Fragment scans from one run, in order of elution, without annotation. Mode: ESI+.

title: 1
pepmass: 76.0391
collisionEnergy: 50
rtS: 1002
MZ: [50.5531, 76.0396, 47.4249, 64.4742]
relInt: [100, 100, 98, 83]

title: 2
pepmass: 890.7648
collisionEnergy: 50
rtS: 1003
MZ: [654.3560, 767.4357, 772.4266, 553.3093, 866.5104, 524.2446, 888.8229, 655.3595, 400.1637, 839.4293, 467.1840, 813.4200, 497.2132, 885.5376, 795.4233, 768.4367, 554.2950, 820.4878, 749.4482, 769.4271, 827.4399, 405.2289, 880.1479, 449.2525, 724.3879, 445.2035, 467.2602, 538.2193]
relInt: [100, 82, 40, 35, 35, 32, 30, 29, 29, 28, 28, 27, 27, 25, 24, 23, 23, 22, 22, 22, 21, 20, 20, 20, 20, 20, 20, 19]

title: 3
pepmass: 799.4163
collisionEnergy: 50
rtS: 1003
MZ: [767.4448, 654.3658, 745.6388, 422.1834]
relInt: [100, 74, 66, 60]

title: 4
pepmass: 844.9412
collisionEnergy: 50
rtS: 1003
MZ: [654.3644, 407.4302, 408.1395]
relInt: [100, 70, 66]

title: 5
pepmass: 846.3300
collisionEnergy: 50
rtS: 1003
MZ: [5459.9097, 974.8970, 941.7494]
relInt: [100, 77, 73]

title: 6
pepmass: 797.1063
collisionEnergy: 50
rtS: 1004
MZ: [767.4404, 654.3607, 772.4283, 656.3745, 749.4446, 768.4370, 553.3124, 538.2299, 655.3593, 693.3870, 637.3259, 577.3193, 467.1855, 632.3494]
relInt: [100, 76, 44, 37, 35, 33, 32, 31, 29, 27, 24, 24, 21, 20]

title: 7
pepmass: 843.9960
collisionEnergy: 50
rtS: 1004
MZ: [767.4496, 654.3592, 843.9924, 698.3550, 813.4119]
relInt: [100, 79, 75, 69, 69]

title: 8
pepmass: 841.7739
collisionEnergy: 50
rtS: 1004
MZ: [767.4479, 654.3595, 820.4807, 772.4303, 768.4337, 808.1215, 693.3890, 524.2502, 772.9306, 553.3059, 813.4254, 494.2731, 536.2833, 655.3610, 637.3412, 841.7807, 400.1652, 508.2901, 404.2256, 727.7438, 466.2747, 513.2669, 481.2117, 456.2183, 467.1870]
relInt: [100, 90, 45, 33, 33, 31, 30, 30, 29, 29, 29, 29, 28, 27, 26, 26, 26, 25, 24, 24, 23, 22, 21, 21, 21]

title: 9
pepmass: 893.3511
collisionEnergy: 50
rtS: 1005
MZ: [767.4417, 654.3548, 553.3058]
relInt: [100, 74, 43]

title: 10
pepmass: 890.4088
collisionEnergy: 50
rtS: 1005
MZ: [654.3583, 767.4469, 553.3064, 768.4500, 749.4420, 750.4392, 820.4812, 866.4982, 655.3568, 772.4242, 694.3892, 476.2607, 467.1873, 621.3350, 554.2774, 400.1594, 772.9235, 607.3589, 494.2713, 813.4281, 546.2596, 556.2956, 528.2435, 697.3353, 708.3829, 696.3607]
relInt: [100, 73, 55, 45, 34, 33, 33, 33, 30, 27, 27, 26, 25, 25, 24, 24, 24, 22, 22, 21, 21, 20, 20, 19, 19, 18]

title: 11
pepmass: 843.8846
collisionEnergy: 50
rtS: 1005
MZ: [767.4420, 654.3589, 840.9626, 833.2256, 673.3296, 400.9711]
relInt: [100, 71, 53, 48, 45, 41]

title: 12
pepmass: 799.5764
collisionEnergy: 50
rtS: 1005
MZ: [654.3612, 793.4268, 764.4006, 428.2107]
relInt: [100, 74, 68, 51]

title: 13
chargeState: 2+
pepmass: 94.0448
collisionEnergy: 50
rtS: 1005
MZ: [71.0290, 82.5370, 62.0237, 94.0451, 73.5319, 59.5212, 71.5301, 165.8106, 80.0340, 51.1642, 54.2157, 49.6762, 56.7458, 79.2917]
relInt: [100, 66, 49, 23, 20, 11, 10, 8, 7, 6, 6, 6, 6, 5]

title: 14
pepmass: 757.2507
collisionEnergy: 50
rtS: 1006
MZ: [654.3620, 553.3082, 538.2224, 524.2324, 637.3298]
relInt: [100, 60, 56, 54, 50]

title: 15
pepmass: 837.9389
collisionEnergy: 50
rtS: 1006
MZ: [110.0713, 120.0819, 261.9391, 691.3868, 279.1477]
relInt: [100, 30, 26, 23, 22]

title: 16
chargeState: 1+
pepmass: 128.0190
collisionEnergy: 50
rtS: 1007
MZ: [82.0651, 73.1898, 44.5971]
relInt: [100, 28, 26]

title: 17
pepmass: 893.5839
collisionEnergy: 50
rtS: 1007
MZ: [851.4918, 880.8195, 654.3557, 653.3231]
relInt: [100, 83, 66, 53]

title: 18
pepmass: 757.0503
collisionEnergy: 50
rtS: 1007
MZ: [654.3534, 742.2289]
relInt: [100, 56]

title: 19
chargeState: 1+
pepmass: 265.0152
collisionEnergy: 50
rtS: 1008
MZ: [218.9834, 200.9726, 190.9883, 241.9993, 172.9787, 98.9782, 144.9834, 126.9726, 116.9887, 154.9674, 162.9936, 223.9884, 214.0056, 82.9829, 51.0336, 134.9986]
relInt: [100, 56, 33, 27, 21, 18, 18, 17, 14, 12, 11, 11, 9, 7, 6, 5]

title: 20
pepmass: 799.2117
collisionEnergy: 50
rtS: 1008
MZ: [654.3572, 794.6897]
relInt: [100, 87]

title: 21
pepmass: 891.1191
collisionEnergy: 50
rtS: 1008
MZ: [767.4366, 654.3587, 768.4446, 866.5182, 772.4182, 820.4873, 553.3099, 749.4391, 656.3648, 637.3302, 441.1931, 865.4654, 612.3890, 878.4752, 554.3028, 726.3890, 655.3579, 467.1879, 445.2070, 538.2233, 636.8397, 867.4969, 586.3220, 400.1618, 667.3555, 497.2147, 696.3666, 772.9331]
relInt: [100, 71, 58, 46, 45, 39, 37, 36, 31, 29, 28, 27, 27, 26, 26, 26, 25, 25, 24, 24, 24, 24, 23, 23, 22, 21, 20, 20]

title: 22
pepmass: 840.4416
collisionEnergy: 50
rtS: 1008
MZ: [767.4436, 654.3727, 798.9025, 574.8786, 796.4135]
relInt: [100, 96, 84, 81, 78]

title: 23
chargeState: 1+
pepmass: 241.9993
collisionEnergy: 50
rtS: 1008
MZ: [228.4202, 96.2962, 137.6620, 169.2390, 59.7941, 140.6043, 137.6753]
relInt: [100, 63, 57, 56, 53, 49, 47]

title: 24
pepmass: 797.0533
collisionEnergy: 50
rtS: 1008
MZ: [767.4409, 654.3613, 768.4388, 553.3102, 637.3313, 445.2044, 693.3814, 467.1850, 741.9240, 749.4305, 527.7983, 655.3619, 636.8439, 772.4270, 612.3704, 664.3578, 737.4216, 484.2878, 506.7836, 554.2904]
relInt: [100, 86, 36, 35, 33, 30, 27, 27, 27, 27, 26, 26, 25, 25, 22, 22, 21, 20, 17, 16]

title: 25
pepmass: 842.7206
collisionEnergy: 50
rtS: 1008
MZ: [654.3646, 767.4475, 820.4788, 768.4449, 837.9179, 613.3200, 467.1881, 761.0697, 772.4221, 537.7546, 590.3262, 593.3157]
relInt: [100, 75, 43, 38, 35, 34, 34, 31, 29, 28, 27, 27]

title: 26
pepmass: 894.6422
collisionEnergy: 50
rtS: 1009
MZ: [834.1572, 452.2487]
relInt: [100, 91]

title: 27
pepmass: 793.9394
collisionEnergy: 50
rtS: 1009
MZ: [110.0717, 523.0007, 747.5682, 84.0807, 497.4299, 323.1547, 359.1116]
relInt: [100, 86, 84, 77, 71, 67, 62]

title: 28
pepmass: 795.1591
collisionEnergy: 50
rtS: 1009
MZ: [110.0707, 84.0810, 129.1021, 242.9145, 453.3210, 239.0543]
relInt: [100, 92, 88, 68, 63, 60]

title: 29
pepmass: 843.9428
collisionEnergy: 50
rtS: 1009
MZ: [767.4445, 654.3569, 553.3182, 768.4440, 400.1620]
relInt: [100, 91, 52, 50, 39]

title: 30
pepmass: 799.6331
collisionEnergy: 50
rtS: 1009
MZ: [654.3632, 767.4415]
relInt: [100, 94]

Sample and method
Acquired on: Thermo Orbitrap Exploris 240
Sample: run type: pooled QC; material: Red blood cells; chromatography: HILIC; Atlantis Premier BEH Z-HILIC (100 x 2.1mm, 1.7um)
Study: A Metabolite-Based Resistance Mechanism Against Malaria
